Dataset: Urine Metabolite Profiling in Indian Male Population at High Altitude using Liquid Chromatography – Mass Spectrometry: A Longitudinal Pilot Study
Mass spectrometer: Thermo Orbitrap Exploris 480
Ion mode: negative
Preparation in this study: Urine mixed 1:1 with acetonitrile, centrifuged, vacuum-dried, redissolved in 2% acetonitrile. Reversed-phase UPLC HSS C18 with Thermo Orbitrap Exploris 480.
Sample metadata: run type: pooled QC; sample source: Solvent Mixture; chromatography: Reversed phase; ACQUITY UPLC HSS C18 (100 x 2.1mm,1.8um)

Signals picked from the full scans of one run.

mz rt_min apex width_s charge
428.9913 5.60 3.4e6 6 -
372.1834 5.60 3.0e6 5 1
535.1800 5.60 2.7e6 5 -
261.1332 5.61 1.3e7 6 1
647.1990 5.61 1.0e7 4 -
241.1072 5.61 8.1e6 8 1
202.9962 5.61 6.5e6 6 -
341.0863 5.61 4.3e6 6 -
256.9750 5.61 2.5e6 5 -
565.1574 5.61 2.4e6 10 -
202.9906 5.61 1.9e6 5 -
401.1071 5.63 1.5e7 4 -
275.0219 5.63 1.2e7 5 1
159.0656 5.63 9.2e6 5 -
371.1331 5.63 8.8e6 4 1
454.0795 5.63 8.3e6 4 -
126.0305 5.63 7.9e6 13 -
711.2116 5.63 7.7e6 4 -
605.1527 5.63 5.4e6 8 1
589.1209 5.63 4.7e6 6 -
206.0813 5.63 4.6e6 4 -
336.1473 5.63 3.9e6 5 -
284.1492 5.63 3.1e6 5 -
100.0038 5.63 2.6e6 8 -
759.2687 5.63 2.5e6 8 -
202.9928 5.63 2.5e6 6 -
717.2585 5.63 2.4e6 5 -
305.0689 5.63 2.2e6 7 -
286.0015 5.65 6.8e6 6 -
304.0848 5.65 6.5e6 5 -
339.1070 5.65 4.8e6 7 1
246.9907 5.65 4.0e6 6 -
423.2006 5.65 2.6e6 4 -
216.1231 5.65 2.2e6 5 -
757.2527 5.65 2.2e6 6 -
601.1207 5.65 2.2e6 6 -
238.9680 5.65 2.1e6 6 -
290.1056 5.65 2.0e6 7 -
303.0532 5.65 1.9e6 4 -
397.1122 5.66 1.2e7 5 1
315.1549 5.66 9.6e6 5 -
333.1178 5.66 7.9e6 7 -
320.1161 5.66 7.4e6 5 -
228.0868 5.66 6.1e6 4 -
261.0427 5.66 5.6e6 5 -
365.1800 5.66 5.6e6 10 1
575.1054 5.66 4.7e6 5 1
605.1885 5.66 4.3e6 5 -
344.1811 5.66 3.6e6 4 -
369.0269 5.66 3.5e6 5 -
305.1052 5.66 3.3e6 5 -
185.0812 5.66 2.9e6 7 -
269.1383 5.66 2.0e6 12 -
416.1366 5.66 2.0e6 3 -
358.0587 5.66 1.9e6 4 -
243.1339 5.68 1.3e7 4 -
459.1254 5.68 6.4e6 5 1
461.2009 5.68 4.1e6 6 -
261.1234 5.68 3.3e6 5 -
439.1358 5.68 3.0e6 8 -
195.0655 5.68 3.0e6 6 -
327.1549 5.68 2.9e6 5 -
265.1182 5.68 2.5e6 7 -
175.0969 5.68 2.5e6 6 -
289.1281 5.68 2.2e6 6 -
581.1523 5.70 9.1e6 5 1
159.0656 5.70 7.5e6 6 -
325.0916 5.70 5.7e6 4 -
162.0224 5.70 3.9e6 6 -
243.0322 5.70 3.4e6 6 -
521.1853 5.70 3.2e6 5 -
221.0446 5.70 3.0e6 5 -
455.1540 5.70 3.0e6 11 1
321.0935 5.70 2.2e6 4 -
461.1645 5.70 2.2e6 28 -
327.1072 5.70 2.0e6 5 -
299.0696 5.70 1.9e6 7 -
441.1746 5.70 1.9e6 7 -
590.1537 5.71 8.6e6 4 -
113.0605 5.71 8.5e6 4 -
375.0739 5.71 7.8e6 5 1
383.0425 5.71 5.6e6 7 1
457.1697 5.71 5.6e6 6 1
242.0118 5.71 4.5e6 6 -
499.1370 5.71 4.1e6 5 -
130.0870 5.71 4.1e6 6 -
325.1392 5.71 3.7e6 6 -
781.3103 5.71 3.5e6 5 -
334.0953 5.71 3.4e6 3 -
665.1735 5.71 3.2e6 4 -
207.0653 5.71 2.5e6 6 -
252.0867 5.71 2.1e6 5 -
317.0323 5.71 1.9e6 6 -
242.9958 5.73 1.7e7 5 1
515.1221 5.73 1.7e7 5 1
605.2342 5.73 1.5e7 4 1
251.0121 5.73 1.2e7 6 1
220.0606 5.73 4.6e6 4 -
213.9972 5.73 4.4e6 10 -
506.1217 5.73 4.4e6 6 -
